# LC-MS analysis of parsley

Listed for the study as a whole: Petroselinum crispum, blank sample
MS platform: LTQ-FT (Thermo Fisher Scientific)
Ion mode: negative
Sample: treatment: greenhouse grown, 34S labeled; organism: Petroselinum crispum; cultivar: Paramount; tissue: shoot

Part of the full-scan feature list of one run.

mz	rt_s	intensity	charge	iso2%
1313.3595	3014	2.5e4	-	-
689.1725	3018	9.2e4	-	-
1299.2828	3018	9.1e4	1	-
1127.3801	3018	5.5e4	-	-
591.1715	3018	5.4e4	-	-
315.1816	3018	2.6e4	-	-
563.3447	3018	2.6e4	-	-
483.2022	3018	1.9e4	-	-
827.4259	3018	1.3e4	-	-
915.4447	3022	8.0e4	-	-
563.1410	3022	7.0e4	1	-
445.2082	3022	6.3e4	-	-
1093.3411	3022	5.1e4	-	-
652.1523	3022	3.3e4	-	-
689.3008	3022	3.2e4	-	-
1181.3527	3022	2.3e4	-	-
533.0932	3022	2.1e4	-	-
443.1923	3026	1.2e5	1	-
1343.3165	3026	7.1e4	-	-
565.3233	3026	5.3e4	1	21
519.3184	3026	4.5e4	-	-
489.1048	3026	3.5e4	-	-
681.3701	3029	1.4e5	1	11
653.1719	3029	9.8e4	-	-
999.2910	3029	9.3e4	-	-
191.0563	3029	2.4e4	-	-
655.1836	3029	1.7e4	-	-
781.3458	3029	1.5e4	-	-
1125.2700	3033	9.4e4	-	-
703.2813	3033	8.0e4	1	-
961.2997	3033	7.9e4	-	-
633.1829	3033	7.2e4	-	-
753.3870	3033	5.7e4	-	-
613.2491	3033	5.4e4	-	-
973.2159	3033	3.2e4	-	-
575.2710	3033	2.5e4	-	-
492.2173	3036	4.4e4	-	-
625.3071	3036	3.8e4	-	-
1071.3180	3040	1.2e5	1	-
481.1720	3040	9.6e4	1	-
421.2082	3040	7.1e4	-	-
373.1874	3040	4.6e4	-	-
1051.1972	3040	3.8e4	-	-
991.1928	3040	2.6e4	-	-
842.1734	3040	2.5e4	2	-
413.0900	3040	2.1e4	-	-
268.0379	3040	1.9e4	-	-
885.6850	3040	1.8e4	-	-
269.0671	3040	1.1e4	-	-
1403.7763	3042	1.4e5	1	-
776.1516	3042	1.3e5	2	-
939.3114	3042	1.3e5	1	-
1295.7682	3042	1.1e5	-	-
563.1045	3042	9.9e4	1	-
1360.7750	3042	8.2e4	2	-
1144.2200	3042	5.7e4	2	-
699.1867	3042	4.1e4	-	-
1035.5341	3042	2.7e4	-	-
1035.6956	3042	2.4e4	-	-
1207.2621	3042	2.3e4	-	-
1035.9063	3042	2.1e4	-	-
697.1696	3042	2.0e4	-	-
207.0484	3042	1.9e4	-	-
1034.8436	3042	1.7e4	-	-
1036.7180	3042	1.4e4	-	-
315.7238	3042	1.3e4	-	-
739.1928	3045	4.3e4	1	-
963.3057	3045	3.4e4	1	-
353.0676	3045	2.4e4	-	-
431.0985	3045	2.0e4	-	-
645.1819	3045	1.7e4	-	-
269.0192	3045	1.1e4	-	-
617.1495	3049	4.7e4	1	-
481.2299	3049	3.6e4	-	-
1094.2457	3049	3.5e4	-	-
617.0193	3049	1.6e4	-	-
611.2556	3052	7.8e4	-	-
531.1498	3052	4.8e4	-	-
1033.2737	3052	4.8e4	-	-
413.2184	3052	2.7e4	-	-
763.2517	3052	1.8e4	-	-
515.1775	3056	1.3e5	-	-
509.2258	3056	1.2e5	1	-
705.2019	3056	7.1e4	-	-
681.1644	3056	2.3e4	-	-
581.1447	3056	2.1e4	-	-
1183.4005	3056	1.7e4	-	-
652.1592	3056	1.5e4	-	-
581.3172	3056	1.0e4	-	-
597.1825	3060	8.6e4	1	-
563.1412	3060	5.8e4	-	-
413.1457	3060	4.6e4	-	-
661.2712	3060	4.0e4	-	-
1098.3779	3060	3.6e4	-	-
668.3161	3060	1.8e4	-	-
567.3364	3060	1.6e4	-	-
545.1313	3060	1.4e4	-	-
735.3087	3065	2.4e4	-	-
1020.3527	3065	2.3e4	-	-
573.2541	3065	1.4e4	-	-
593.1492	3065	1.3e4	-	-
489.1977	3069	1.4e5	1	-
443.1923	3069	1.1e5	1	-
961.2997	3069	5.2e4	-	-
679.3530	3069	5.2e4	1	-
423.2235	3069	3.8e4	-	-
721.1628	3069	2.8e4	-	-
821.2145	3069	2.5e4	-	-
913.4200	3069	2.1e4	-	-
1093.3387	3069	1.9e4	-	-
569.1876	3073	4.0e4	-	-
587.1411	3073	3.8e4	-	-
1313.2610	3073	3.4e4	-	-
1254.2912	3073	3.3e4	-	-
413.0890	3073	1.9e4	-	-
765.3428	3073	1.2e4	-	-
1283.2835	3076	1.3e5	1	-
991.3101	3076	5.8e4	-	-
341.0670	3076	3.3e4	-	-
645.0880	3076	1.3e4	-	-
693.3302	3076	1.2e4	-	-
347.1707	3076	1.0e4	-	-
633.1839	3079	1.1e5	1	-
435.2238	3079	7.6e4	-	-
481.2294	3079	7.6e4	-	-
284.0328	3079	7.5e4	1	-
983.3407	3079	5.5e4	-	-
1226.2758	3079	4.5e4	-	-
1183.3886	3079	4.4e4	-	-
883.2302	3079	3.7e4	1	-
695.3494	3079	3.5e4	1	-
639.3224	3079	2.7e4	-	-
621.1835	3079	2.3e4	-	-
761.2291	3083	7.2e4	1	-
1227.2620	3083	4.9e4	1	-
605.3196	3083	2.7e4	1	-
479.2141	3083	2.2e4	-	-
729.1875	3083	1.7e4	-	-
833.2805	3083	1.1e4	-	-
651.3231	3086	1.3e5	1	-
1223.3830	3086	8.3e4	-	-
772.2084	3086	4.9e4	-	-
665.2486	3086	1.8e4	-	-
789.2884	3086	1.3e4	-	-
581.3222	3086	1.2e4	-	-
577.2145	3091	1.2e5	1	-
533.2237	3091	8.5e4	1	-
511.1459	3091	7.3e4	-	-
1111.2297	3091	3.3e4	-	-
695.2182	3091	2.2e4	-	-
639.2333	3091	2.1e4	-	-
589.1542	3091	1.8e4	-	-
977.2679	3091	1.5e4	-	-
721.1664	3091	1.4e4	-	-
615.2530	3091	1.3e4	-	-
1059.2462	3091	1.2e4	-	-
423.2237	3097	1.2e5	1	-
469.2290	3097	7.2e4	-	-
767.3694	3097	5.9e4	1	-
971.3423	3097	5.7e4	1	-
466.1984	3097	4.0e4	-	-
1126.3238	3097	2.2e4	-	-
647.0324	3097	1.7e4	1	-
574.2580	3097	1.5e4	-	-
840.3879	3097	1.2e4	-	-
699.2477	3100	4.5e4	-	-
537.1251	3100	3.7e4	-	-
647.2859	3100	3.3e4	-	-
733.1983	3104	5.4e4	-	-
1241.3321	3104	4.8e4	-	-
579.3024	3104	4.0e4	-	-
769.1609	3104	4.0e4	-	-
1019.3355	3104	3.5e4	1	-
969.2264	3104	3.0e4	-	-
549.2091	3104	2.9e4	-	-
839.3908	3104	2.9e4	1	-
533.2961	3104	1.9e4	-	-
681.1634	3104	1.5e4	-	-
849.2446	3108	6.5e4	-	-
1121.2726	3108	5.6e4	1	-
993.2853	3108	5.4e4	1	-
937.3141	3108	2.2e4	1	-
1091.2756	3108	2.1e4	-	-
821.1391	3108	1.9e4	-	-
538.1380	3108	1.7e4	-	-
883.2165	3112	7.2e4	-	-
193.0872	3112	4.5e4	-	-
763.2437	3112	3.9e4	1	-
812.2085	3112	3.6e4	-	-
661.2723	3112	2.3e4	-	-
565.3214	3112	1.7e4	-	-
717.1974	3112	1.7e4	-	-
397.1505	3118	1.4e5	1	-
413.1456	3118	1.1e5	1	-
989.2532	3118	5.8e4	1	-
575.2707	3118	4.2e4	-	-
443.1569	3118	2.6e4	-	-
441.1412	3118	2.4e4	-	-
586.2608	3118	1.8e4	-	-
553.2080	3118	1.8e4	-	-
845.2151	3118	1.8e4	-	-
721.1554	3118	1.6e4	-	-
461.1091	3118	1.5e4	-	-
995.3388	3122	1.1e5	1	-
965.3302	3122	2.3e4	1	-
765.1927	3122	2.2e4	-	-
511.2186	3122	1.3e4	-	-
585.2191	3127	4.3e4	-	-
693.2809	3127	3.5e4	1	-
757.2799	3127	2.4e4	-	-
1257.4551	3127	2.2e4	-	-
803.2780	3127	2.1e4	-	-
485.1986	3127	1.5e4	-	-
564.1455	3127	1.2e4	-	-
696.3562	3127	1.2e4	-	-
767.2027	3132	1.8e4	-	-
606.7284	3132	1.4e4	-	-
941.4580	3137	8.6e4	-	-
1099.3871	3137	7.5e4	-	-
813.3766	3137	7.4e4	1	-
483.2004	3137	3.9e4	-	-
510.2184	3137	3.8e4	-	-
577.2865	3137	3.1e4	-	-
315.1812	3137	2.6e4	-	-
519.3169	3137	2.0e4	-	-
725.3228	3137	1.4e4	-	-
769.3860	3137	1.3e4	-	-
587.1406	3141	1.2e5	1	-
1297.3070	3141	1.0e5	1	-
1139.3833	3141	1.0e5	1	-
1355.3518	3141	8.5e4	-	-
1153.2660	3141	7.7e4	-	-
661.1789	3141	4.8e4	-	-
709.1732	3141	3.9e4	-	-
717.2033	3141	3.6e4	1	-
933.4737	3141	3.2e4	-	-
739.2443	3141	2.5e4	-	-
441.2500	3141	2.3e4	-	-
718.2008	3141	1.2e4	-	-
1097.3721	3145	1.0e5	1	-
577.2154	3145	6.3e4	1	-
610.1610	3145	4.7e4	2	-
533.2248	3145	3.8e4	1	-
1265.3171	3145	2.0e4	1	-
905.3634	3145	1.9e4	-	-
737.3241	3145	1.6e4	-	-
1001.3080	3145	1.5e4	-	-
443.0975	3145	1.3e4	-	-
531.2843	3145	1.1e4	-	-
489.1979	3145	1.1e4	-	-
797.2304	3148	1.2e5	1	12
1043.2294	3148	6.5e4	1	-
669.1449	3148	5.3e4	-	-
749.0561	3148	3.3e4	-	-
291.1815	3148	3.1e4	-	-
632.1572	3148	1.8e4	-	-
497.1662	3148	1.3e4	-	-
593.1567	3148	1.1e4	-	-
757.3605	3148	1.0e4	-	-
1117.3915	3153	3.5e4	-	-
791.2784	3157	4.1e4	-	-
579.2286	3157	2.5e4	-	-
765.3547	3157	2.1e4	-	-
535.2393	3157	1.9e4	-	-
545.1297	3157	1.6e4	-	-
1387.3351	3161	8.3e4	-	-
941.2692	3161	7.6e4	1	-
1141.3964	3161	6.0e4	-	-
313.0719	3161	5.0e4	-	-
835.2652	3161	3.5e4	1	-
353.1607	3165	1.2e5	1	-
1207.2768	3165	9.1e4	1	27
845.3789	3165	6.9e4	1	-
311.1501	3165	2.8e4	-	-
397.1502	3165	2.7e4	-	-
805.2582	3165	1.7e4	-	-
647.2888	3165	1.7e4	-	-
559.1461	3168	9.4e4	2	-
819.2134	3168	8.6e4	1	-
603.1356	3168	6.6e4	2	-
581.1396	3168	6.2e4	1	-
529.2374	3168	4.1e4	-	-
677.1727	3168	2.6e4	-	-
527.2428	3168	2.5e4	-	-
481.1721	3168	2.2e4	-	-
573.2550	3168	2.1e4	-	-
839.2355	3168	1.7e4	-	-
627.2293	3168	1.6e4	-	-
573.1260	3168	1.3e4	-	-
671.2167	3168	1.1e4	-	-
1003.3417	3168	1.1e4	-	-
663.1564	3173	1.4e5	1	-
699.2506	3173	7.2e4	1	-
383.1349	3173	5.1e4	-	-
709.1621	3173	4.4e4	-	-
713.3046	3173	3.3e4	-	-
485.2386	3173	1.9e4	-	-
493.3015	3173	1.3e4	-	-
791.2040	3179	1.3e5	1	-
781.1997	3179	1.0e5	1	-
687.2867	3179	7.6e4	-	-
747.2127	3179	4.1e4	-	-
509.2245	3179	3.4e4	-	-
537.1608	3179	2.8e4	-	-
1145.3289	3179	2.6e4	-	-
583.1686	3179	2.3e4	-	-
531.2811	3179	2.0e4	-	-
293.0878	3179	1.6e4	-	-
608.1705	3179	1.3e4	-	-
639.1356	3184	1.4e5	1	-
567.1726	3184	5.3e4	-	-
577.2870	3184	4.5e4	1	-
553.2133	3184	3.8e4	1	-
521.1653	3184	2.9e4	-	-
481.2303	3184	2.6e4	-	-
921.3006	3184	1.6e4	-	-
531.1813	3190	1.0e5	-	-
779.2044	3190	8.6e4	1	-
721.1625	3190	5.5e4	1	-
471.1297	3190	5.3e4	-	-
919.2845	3190	3.1e4	1	-
253.0508	3190	2.8e4	-	-
789.1895	3190	1.5e4	-	-
1001.3313	3190	1.0e4	-	-
635.1627	3195	1.4e5	1	9
685.3794	3195	3.9e4	1	-
737.2306	3195	3.7e4	1	-
803.2396	3195	3.4e4	1	-
661.2721	3195	3.0e4	-	-
575.1412	3195	2.5e4	-	-
617.2814	3195	1.2e4	-	-
423.2238	3200	3.6e4	-	-
625.1567	3200	3.4e4	-	-
457.2435	3200	2.7e4	-	-
935.3823	3200	2.4e4	-	-
469.2300	3200	2.2e4	-	-
681.1663	3200	2.1e4	-	-
677.3366	3200	1.8e4	-	-
501.2338	3200	1.7e4	-	-
831.2768	3200	1.7e4	-	-
781.2152	3206	1.0e5	-	-
863.3350	3206	4.5e4	1	-
1085.3127	3206	3.6e4	1	-
649.3029	3206	2.1e4	1	-
503.2499	3206	1.3e4	-	-
639.2463	3206	1.3e4	-	-
943.2573	3206	1.1e4	-	-
381.1192	3211	7.2e4	-	-
653.3383	3211	6.6e4	1	-
631.2397	3211	3.9e4	1	-
603.0965	3211	1.7e4	-	-
874.3320	3211	1.7e4	-	-
425.1090	3211	1.6e4	-	-
651.3230	3211	1.4e4	-	-
177.0560	3211	1.2e4	-	-
542.1523	3211	1.1e4	-	-
510.2179	3211	1.0e4	-	-
449.2757	3216	1.4e5	1	-
719.2213	3216	3.7e4	1	-
607.3340	3216	1.9e4	-	-
631.3341	3216	1.8e4	-	-
855.1955	3216	1.5e4	-	-
977.3681	3216	1.4e4	-	-
563.3450	3216	1.2e4	1	-
775.3034	3220	1.1e5	1	13
883.2297	3220	9.6e4	-	-
849.2402	3220	7.3e4	1	-
1027.2662	3220	5.9e4	1	-
993.3611	3220	3.0e4	-	-
731.3143	3220	2.1e4	-	-
441.2502	3220	1.6e4	-	-
527.2499	3225	2.4e4	-	-
347.1716	3225	2.2e4	-	-
691.1476	3225	2.0e4	-	-
645.2598	3225	1.9e4	-	-
487.1248	3225	1.5e4	-	-
647.1622	3229	1.7e4	-	-
539.1791	3229	1.2e4	-	-
253.0509	3233	4.5e4	-	-
771.3823	3233	4.1e4	1	-
917.2483	3233	3.3e4	1	-
903.2911	3233	2.4e4	1	-
583.1675	3233	1.3e4	-	-
1283.2787	3233	1.3e4	-	-
733.0661	3233	1.2e4	-	-
969.2291	3237	1.2e5	1	16
649.3024	3237	1.8e4	-	-
1058.3736	3237	1.5e4	-	-
753.1952	3237	1.5e4	-	-
505.1724	3237	1.4e4	-	-
743.3502	3237	1.4e4	-	-
536.2044	3237	1.0e4	-	-
469.2292	3242	9.9e4	1	-
573.2551	3242	6.5e4	1	-
685.3790	3242	5.5e4	1	-
631.1677	3242	4.6e4	1	-
1041.4167	3242	2.6e4	-	-
229.0872	3242	2.3e4	-	-
743.2191	3242	2.1e4	-	-
339.0725	3242	2.0e4	-	-
